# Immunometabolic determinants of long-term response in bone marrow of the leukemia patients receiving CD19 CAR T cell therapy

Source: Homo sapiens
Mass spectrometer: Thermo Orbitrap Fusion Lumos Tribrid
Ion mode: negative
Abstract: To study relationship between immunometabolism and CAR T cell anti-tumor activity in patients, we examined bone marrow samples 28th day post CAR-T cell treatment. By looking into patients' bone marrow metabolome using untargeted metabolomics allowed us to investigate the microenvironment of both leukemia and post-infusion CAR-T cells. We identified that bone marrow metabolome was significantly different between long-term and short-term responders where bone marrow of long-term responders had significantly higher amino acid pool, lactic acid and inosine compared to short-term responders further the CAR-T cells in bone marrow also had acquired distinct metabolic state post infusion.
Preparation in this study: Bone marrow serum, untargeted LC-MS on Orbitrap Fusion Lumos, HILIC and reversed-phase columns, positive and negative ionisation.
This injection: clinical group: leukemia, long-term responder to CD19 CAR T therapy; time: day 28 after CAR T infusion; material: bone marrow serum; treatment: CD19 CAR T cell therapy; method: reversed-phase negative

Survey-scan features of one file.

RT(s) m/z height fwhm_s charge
2 486.766 1.5e6 3 -
3 416.797 1.8e6 5 1
3 123.946 1.2e6 9 -
4 344.867 1.9e6 12 1
5 326.830 1.3e6 7 1
5 453.787 1.5e6 9 1
8 307.856 3.7e6 17 -
18 207.931 2.5e6 45 -
18 225.897 1.3e6 43 -
23 116.929 1.1e7 47 -
24 235.926 9.1e6 47 1
24 145.931 2.4e6 31 1
24 117.929 1.4e6 46 -
26 352.854 1.9e6 40 -
40 170.942 1.2e6 51 -
42 198.936 7.1e6 51 -
47 158.979 1.3e6 2 -
51 272.959 3.0e6 5 1
51 275.906 1.6e6 5 1
51 158.979 8.0e6 6 1
51 174.956 2.8e6 7 -
51 130.984 1.3e6 6 1
53 226.966 3.6e6 4 1
53 115.921 1.6e6 37 1
54 362.941 5.3e6 4 1
54 294.953 2.7e6 4 1
54 430.929 2.1e6 4 1
54 334.911 1.4e6 2 -
54 371.901 1.2e6 3 -
54 566.903 2.6e6 4 1
54 634.891 2.2e6 4 1
54 498.916 2.0e6 5 1
54 702.879 1.7e6 4 1
54 770.866 1.4e6 4 1
57 112.986 5.0e7 5 -
58 726.878 2.6e6 6 -
58 1106.791 2.7e6 4 1
59 929.337 3.6e6 4 2
59 1166.791 2.3e6 4 -
59 1148.771 1.5e6 4 -
59 656.886 7.3e7 6 1
59 724.873 6.4e7 6 1
59 792.861 5.0e7 6 1
59 860.848 3.4e7 6 1
59 758.867 2.1e7 6 1
59 928.835 2.1e7 6 1
59 690.880 1.8e7 6 1
59 826.854 1.8e7 6 1
59 740.847 1.3e7 5 1
59 894.842 1.3e7 6 1
59 996.823 1.2e7 6 1
59 808.834 1.1e7 6 1
59 766.854 1.1e7 5 1
59 834.842 9.7e6 5 1
59 732.860 9.5e6 5 1
59 800.848 9.4e6 6 1
59 1064.811 8.5e6 5 1
59 962.829 8.3e6 4 1
59 868.835 8.3e6 4 1
59 876.822 8.3e6 6 1
59 698.867 8.2e6 5 1
59 902.829 7.2e6 5 1
59 793.362 6.1e6 5 2
59 936.823 5.9e6 4 1
59 759.369 5.6e6 6 2
59 827.356 5.4e6 5 1
59 1030.816 5.3e6 4 1
59 944.809 5.1e6 6 1
59 725.375 5.0e6 5 1
59 970.816 4.9e6 4 1
59 1132.797 4.7e6 4 1
59 861.350 4.7e6 5 2
59 622.892 4.5e6 5 -
59 895.343 4.3e6 4 1
59 664.873 4.3e6 6 1
59 691.381 4.1e6 5 2
59 1004.810 3.9e6 4 1
59 1038.804 3.8e6 4 1
59 1098.804 3.6e6 4 1
59 1072.797 3.1e6 4 1
59 835.343 3.1e6 4 2
59 767.356 2.9e6 4 2
59 963.331 2.9e6 4 -
59 869.337 2.7e6 4 2
59 657.388 2.6e6 6 1
59 801.349 2.6e6 4 2
59 1080.784 2.6e6 4 1
59 1200.785 2.5e6 5 1
59 903.330 2.4e6 4 2
59 910.816 2.4e6 4 -
59 774.841 2.2e6 4 -
59 1140.784 2.1e6 4 1
59 937.324 2.1e6 4 2
59 997.325 2.0e6 4 2
59 1031.318 1.9e6 5 -
59 1174.778 1.9e6 4 -
59 630.881 1.8e6 5 -
59 1065.312 1.7e6 5 2
59 1099.306 1.7e6 4 -
59 971.318 1.6e6 4 2
59 1039.306 1.6e6 4 -
59 178.296 1.5e6 5 -
59 1005.312 1.5e6 4 2
59 1042.148 1.4e6 4 -
59 1268.773 1.4e6 4 1
59 1234.778 1.3e6 5 -
59 1073.299 1.2e6 4 2
60 520.910 1.1e8 6 1
60 588.898 1.0e8 6 1
60 452.923 9.8e7 6 1
60 316.948 7.4e7 7 1
60 384.935 7.3e7 6 1
60 248.960 6.6e7 6 1
60 604.872 1.7e7 4 1
60 536.884 1.5e7 4 1
60 672.860 1.4e7 5 1
60 180.973 1.2e7 7 1
60 468.897 1.1e7 5 -
60 400.910 4.7e6 5 1
60 1012.797 3.5e6 5 1
60 842.828 2.8e6 4 1
60 733.362 2.7e6 4 1
60 332.922 2.6e6 5 -
60 699.368 2.1e6 4 2
60 978.803 2.0e6 4 1
60 706.854 1.7e6 3 1
60 620.847 1.4e6 4 -
60 1115.459 1.3e6 3 -
60 112.986 7.0e7 4 1
60 855.834 3.9e6 2 1
60 923.821 2.9e6 2 -
60 756.822 2.0e6 4 -
60 892.797 1.3e6 3 -
61 578.869 2.3e7 2 -
61 510.881 2.3e7 2 -
61 306.919 2.1e7 2 -
61 646.857 1.7e7 2 -
61 238.932 1.7e7 2 -
61 714.844 1.5e7 2 1
61 782.831 1.2e7 2 -
61 580.867 7.9e6 2 -
61 850.819 7.2e6 2 -
61 918.806 4.2e6 2 -
61 852.816 2.3e6 2 -
61 732.816 1.5e6 2 -
61 102.957 1.2e7 2 -
61 364.877 8.3e6 2 -
61 104.954 4.7e6 2 -
62 154.062 2.9e6 3 -
62 612.726 2.6e6 2 -
62 610.730 2.3e6 2 -
62 668.689 1.3e6 2 -
63 145.062 2.7e7 2 -
63 268.801 1.8e7 2 -
63 270.798 1.1e7 2 -
63 266.804 1.1e7 2 -
63 203.020 7.7e6 2 -
63 210.843 4.3e6 4 -
63 152.884 3.9e6 4 -
63 150.887 3.4e6 3 -
63 208.845 3.1e6 4 -
63 262.976 3.0e6 2 -
63 205.018 2.5e6 2 -
63 181.966 1.3e6 2 -
63 160.842 1.3e7 6 -
63 162.839 1.2e7 6 -
63 225.987 1.3e6 2 -
64 207.837 6.6e6 18 -
64 146.046 4.0e6 2 -
64 209.834 2.2e6 18 -
64 215.033 1.3e8 4 1
64 242.080 5.6e6 3 1
64 292.073 3.1e6 3 1
64 303.921 1.5e6 3 1
64 174.089 1.2e6 3 -
65 164.836 3.8e6 6 1
66 197.808 1.1e8 13 -
66 195.812 8.3e7 14 -
66 199.805 5.2e7 13 1
66 193.817 4.7e6 14 -
66 198.808 2.2e6 14 1
66 196.812 1.7e6 13 -
67 177.845 3.2e6 13 1
67 181.839 1.2e6 13 -
67 135.030 4.2e6 3 1
67 155.866 1.7e6 13 -
67 241.759 1.6e6 6 -
68 134.895 1.3e7 13 -
68 205.840 6.6e6 18 1
68 135.895 1.2e6 9 -
68 274.105 2.3e6 3 1
69 162.840 5.8e6 3 -
69 172.843 2.5e6 10 -
69 153.869 2.5e6 13 -
69 174.840 2.4e6 9 -
70 199.038 7.1e6 3 1
75 168.850 2.0e6 8 1
79 215.869 1.3e6 6 -
80 125.873 1.4e6 24 -
81 134.895 3.7e6 4 -
